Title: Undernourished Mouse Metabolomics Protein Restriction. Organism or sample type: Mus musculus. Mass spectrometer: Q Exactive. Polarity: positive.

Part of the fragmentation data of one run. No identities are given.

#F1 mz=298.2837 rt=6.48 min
{"ms2": [[280.2720, 999], [81.0724, 149], [55.0562, 129], [95.0885, 126], [67.0564, 124], [69.0721, 123], [280.2418, 82], [91.0571, 81], [56.0514, 75], [79.0568, 72], [82.0678, 64], [97.1045, 53], [83.0884, 45], [58.0307, 43], [250.2609, 42], [93.0727, 39], [103.9279, 34], [57.0719, 31]]}

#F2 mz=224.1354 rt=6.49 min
{"ms2": [[224.1350, 999], [93.0728, 792], [165.0597, 392], [113.9672, 276], [121.0686, 241], [79.0567, 239], [91.0571, 207], [159.9740, 174], [58.0672, 157], [141.9631, 151], [60.0829, 88], [119.0529, 81], [155.9795, 60], [72.9394, 60], [200.9787, 58], [53.0405, 42], [97.9717, 42], [131.9782, 42], [56.9442, 38], [95.0522, 32], [96.9407, 23], [77.0405, 23]]}

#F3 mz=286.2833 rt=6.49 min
{"ms2": [[268.2716, 999], [56.0515, 145], [238.2609, 143], [55.0562, 140], [67.0564, 127], [69.0720, 112], [95.0886, 87], [81.0722, 79], [79.0567, 74], [83.0881, 62], [93.0727, 61], [82.0676, 59], [250.2606, 56], [57.0719, 54], [97.1043, 48], [121.1051, 39], [83.0517, 35], [71.0877, 34], [107.0888, 34], [109.1047, 30], [58.0309, 29], [96.0839, 24]]}

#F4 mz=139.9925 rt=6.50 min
{"ms2": [[116.9756, 999], [57.9368, 220], [58.0673, 147], [70.0674, 95], [83.0630, 67], [119.0470, 58], [98.9644, 53], [130.1183, 49], [113.0488, 47], [84.0716, 44], [53.9427, 41]]}

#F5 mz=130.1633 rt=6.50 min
{"ms2": [[130.1631, 999], [88.1148, 460], [87.0067, 225], [74.0986, 105], [57.0719, 86], [78.0012, 74], [74.0259, 56], [113.9673, 48], [86.0991, 32], [84.0833, 31], [86.0092, 16], [96.0123, 15], [56.9478, 12]]}

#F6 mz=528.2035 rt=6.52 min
{"ms2": [[105.0368, 999], [107.0525, 332], [267.0943, 215], [69.0358, 83], [127.0430, 82], [151.0437, 63], [231.0728, 32], [249.0831, 30], [95.0518, 21], [97.0315, 17], [227.0776, 17], [53.0405, 17], [133.0325, 15], [79.0567, 13], [267.1222, 12], [77.0408, 12], [109.0318, 11], [323.9798, 11]]}

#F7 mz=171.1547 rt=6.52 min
{"ms2": [[171.1545, 999], [72.0466, 834], [89.0737, 699], [83.0881, 286], [55.0562, 231], [142.8651, 27], [108.1051, 26], [51.0255, 22]]}

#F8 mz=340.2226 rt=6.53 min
{"ms2": [[57.0719, 999], [295.1996, 513], [267.2027, 409], [133.1053, 198], [211.1388, 182], [147.1217, 148], [277.1884, 132], [151.1163, 119], [161.1011, 110], [121.1050, 103], [95.0885, 103], [165.1325, 88], [249.1934, 87], [105.0732, 84], [107.0891, 82], [149.1007, 81], [175.1170, 81], [189.1328, 74], [163.1171, 74], [93.0721, 74], [119.0893, 72], [221.1242, 69]]}

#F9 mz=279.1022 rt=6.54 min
{"ms2": [[279.1019, 999], [149.0280, 425], [219.0638, 422], [201.0525, 289], [81.0723, 88], [95.0885, 51], [67.0563, 50], [173.0567, 46], [57.0718, 41], [121.0321, 27], [93.0726, 21], [106.1196, 19]]}

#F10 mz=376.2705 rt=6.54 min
{"ms2": [[376.2704, 999], [57.0719, 378], [302.1951, 141], [209.1350, 88], [293.1944, 67], [292.2099, 63], [275.1836, 63], [125.0746, 38], [126.0588, 33], [218.1351, 24], [208.1503, 16], [358.2594, 15], [191.1227, 11], [316.1846, 11], [294.8474, 11], [93.8794, 9], [70.0253, 9]]}

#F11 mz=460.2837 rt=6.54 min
{"ms2": [[119.0893, 999], [135.0846, 217], [107.0889, 143], [415.2234, 52], [69.0357, 50], [91.0571, 31], [95.0888, 31], [129.0584, 30], [83.0521, 29], [281.1470, 27], [441.7233, 27], [105.0741, 22], [67.0562, 20], [82.9084, 18]]}

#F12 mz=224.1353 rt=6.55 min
{"ms2": [[224.1349, 999], [93.0728, 632], [165.0597, 342], [113.9673, 224], [79.0567, 223], [121.0686, 216], [58.0671, 182], [159.9741, 165], [91.0571, 158], [141.9631, 125], [60.0829, 93], [119.0527, 74], [200.9786, 67], [72.9393, 58], [155.9796, 57], [56.9441, 56], [97.9717, 48], [131.9783, 36], [177.9617, 35], [95.0522, 30], [103.0574, 29], [105.0479, 25]]}

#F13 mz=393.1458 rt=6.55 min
{"ms2": [[376.2705, 999], [57.0719, 218], [179.0394, 178], [299.1004, 112], [302.1955, 92], [287.0999, 71], [209.1349, 60], [293.1950, 49], [275.1834, 43], [292.2111, 39], [197.0506, 38], [167.0391, 33], [149.0281, 33], [107.0525, 31], [218.1351, 28], [126.0590, 23], [147.0486, 22], [125.0749, 21], [121.0322, 13], [219.1193, 12], [208.1503, 12], [358.2586, 12]]}

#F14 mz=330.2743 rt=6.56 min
{"ms2": [[277.2246, 999], [189.1180, 939], [97.1042, 755], [71.0877, 709], [125.1000, 601], [55.0562, 551], [99.0835, 518], [268.2716, 445], [83.0880, 384], [81.0723, 366], [269.2747, 363], [295.2361, 358], [151.1165, 343], [67.0564, 325], [107.0891, 303], [79.0565, 261], [95.0885, 255], [179.1483, 255], [93.0730, 187], [161.1373, 166], [69.0720, 153], [163.1168, 151]]}

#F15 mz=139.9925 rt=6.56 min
{"ms2": [[116.9756, 999], [57.9367, 258], [58.0671, 163], [83.0628, 107], [98.9641, 57], [92.0092, 43]]}

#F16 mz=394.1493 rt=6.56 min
{"ms2": [[376.2706, 999], [377.2738, 699], [179.0395, 479], [57.0719, 299], [300.1039, 237], [180.0428, 223], [299.1003, 174], [288.1034, 163], [287.0999, 141], [197.0508, 118], [167.0393, 112], [149.0281, 99], [302.1951, 89], [107.0524, 86], [209.1350, 85], [147.0485, 53], [275.1840, 48], [293.1899, 47], [303.1993, 45], [198.0537, 42], [121.0322, 35], [126.0590, 35]]}

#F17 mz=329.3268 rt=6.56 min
{"ms2": [[268.2717, 999], [98.9871, 260], [329.3265, 202], [71.0877, 115], [57.0720, 96], [189.1183, 62], [95.0887, 61], [81.0724, 60], [277.2231, 59], [125.0997, 51], [97.1043, 46], [55.0563, 37], [67.0562, 33], [85.1038, 33], [109.1043, 31], [174.9977, 30], [69.0721, 29], [99.0838, 28], [83.0885, 27], [295.2381, 25], [107.0891, 25], [200.1023, 24]]}

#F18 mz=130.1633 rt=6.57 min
{"ms2": [[130.1631, 999], [88.1148, 469], [87.0067, 290], [74.0987, 105], [78.0011, 83], [57.0718, 78], [74.0259, 62], [113.9674, 47], [84.0831, 29], [85.0675, 20], [112.9706, 17], [70.0671, 15], [80.0414, 14], [84.0474, 14], [121.1365, 13], [77.1058, 12], [72.8838, 11]]}

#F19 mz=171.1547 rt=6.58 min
{"ms2": [[89.0737, 999], [171.1545, 990], [72.0466, 960], [55.0563, 233], [83.0880, 224], [166.8267, 31], [74.0258, 29], [130.8330, 27], [60.0868, 24]]}

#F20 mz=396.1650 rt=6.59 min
{"ms2": [[107.0525, 999], [302.1195, 420], [108.0558, 356], [195.0716, 329], [301.1155, 242], [177.0601, 191], [153.0588, 161], [289.1180, 158], [196.0746, 152], [290.1180, 136], [183.0705, 121], [178.0638, 99], [184.0748, 66], [141.0586, 60], [147.0494, 59], [81.0726, 47], [154.0630, 47], [149.0641, 41], [312.1729, 39], [91.0576, 38], [79.0568, 37], [207.0706, 34]]}

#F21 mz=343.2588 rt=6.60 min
{"ms2": [[343.2584, 999], [287.2308, 524], [69.0721, 465], [83.0881, 388], [81.0725, 338], [95.0885, 265], [67.0564, 253], [107.0889, 243], [55.0562, 209], [57.0719, 197], [135.1209, 177], [57.0355, 169], [97.0678, 167], [205.2016, 160], [97.1042, 154], [109.1047, 150], [79.0566, 141], [121.1051, 137], [111.0839, 132], [123.1205, 130], [223.2126, 126], [93.0728, 123]]}

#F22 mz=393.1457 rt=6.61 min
{"ms2": [[179.0394, 999], [299.1004, 615], [287.1000, 413], [197.0506, 221], [167.0388, 191], [107.0525, 181], [149.0278, 127], [147.0487, 92], [121.0321, 54], [376.2710, 46], [79.0566, 35], [205.0560, 32], [310.2697, 26], [65.0406, 24], [69.0719, 20], [246.1205, 19], [193.0561, 19], [119.0533, 19], [67.0564, 18], [66.0282, 16]]}

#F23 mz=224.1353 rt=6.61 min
{"ms2": [[224.1350, 999], [93.0728, 713], [165.0598, 368], [121.0687, 242], [113.9672, 223], [79.0567, 209], [159.9741, 200], [91.0569, 173], [58.0671, 144], [141.9631, 120], [60.0828, 75], [119.0531, 71], [155.9795, 62], [56.9442, 52], [131.9783, 50], [72.9393, 48], [200.9785, 48], [97.9718, 47], [95.0520, 29], [103.0577, 29], [105.0481, 25], [53.0405, 25]]}

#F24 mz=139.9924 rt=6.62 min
{"ms2": [[116.9755, 999], [57.9369, 323], [58.0672, 217], [83.0630, 51], [58.0696, 47], [104.1010, 44], [50.9426, 41]]}

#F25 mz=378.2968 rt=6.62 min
{"ms2": [[343.2584, 999], [81.0724, 323], [95.0886, 269], [67.0564, 256], [325.2471, 205], [69.0720, 198], [287.2309, 167], [83.0879, 160], [109.1045, 151], [55.0561, 127], [107.0888, 105], [93.0728, 95], [57.0719, 93], [57.0354, 90], [149.1374, 87], [97.1043, 86], [205.2024, 86], [97.0674, 82], [279.2398, 75], [121.1055, 71], [123.1203, 70], [135.1210, 69]]}

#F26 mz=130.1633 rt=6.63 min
{"ms2": [[130.1631, 999], [88.1148, 468], [87.0068, 336], [74.0988, 116], [57.0719, 83], [113.9675, 75], [78.0011, 75], [74.0258, 59], [84.0834, 30], [86.0992, 23], [96.0122, 23], [112.9706, 22], [84.0467, 15], [52.9319, 11]]}

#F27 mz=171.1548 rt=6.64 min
{"ms2": [[72.0466, 999], [171.1544, 908], [89.0736, 869], [83.0881, 262], [55.0562, 245], [89.9089, 28], [159.0528, 26], [57.0094, 21]]}

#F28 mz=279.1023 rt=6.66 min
{"ms2": [[279.1017, 999], [149.0278, 476], [219.0636, 357], [201.0525, 261], [81.0723, 74], [67.0563, 68], [173.0570, 50], [95.0884, 41], [109.1047, 28], [123.1200, 25], [95.0519, 25], [206.0886, 20], [218.1175, 19], [91.0564, 19], [57.0718, 18], [241.9772, 18], [107.0890, 18], [99.0366, 18], [79.0568, 17], [69.0719, 17], [103.0244, 16], [125.8281, 16]]}

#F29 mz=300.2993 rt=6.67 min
{"ms2": [[282.2874, 999], [56.0514, 161], [69.0720, 127], [252.2758, 104], [67.0564, 95], [55.0562, 92], [81.0723, 86], [264.2763, 74], [83.0880, 73], [95.0885, 73], [57.0719, 72], [79.0566, 65], [97.1046, 47], [93.0726, 44], [71.0877, 43], [111.1205, 38], [109.1046, 34], [107.0889, 31], [58.0307, 30], [86.9993, 27], [82.0679, 27], [130.1544, 27]]}

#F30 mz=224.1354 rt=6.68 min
{"ms2": [[224.1349, 999], [93.0727, 783], [165.0596, 389], [113.9672, 293], [79.0566, 250], [159.9738, 214], [91.0570, 207], [121.0684, 199], [141.9631, 164], [58.0671, 157], [155.9796, 108], [60.0828, 105], [119.0530, 105], [200.9786, 94], [72.9394, 82], [56.9442, 74], [97.9717, 60], [131.9783, 50], [177.9621, 48], [73.0671, 35], [105.0479, 34], [103.0572, 33]]}
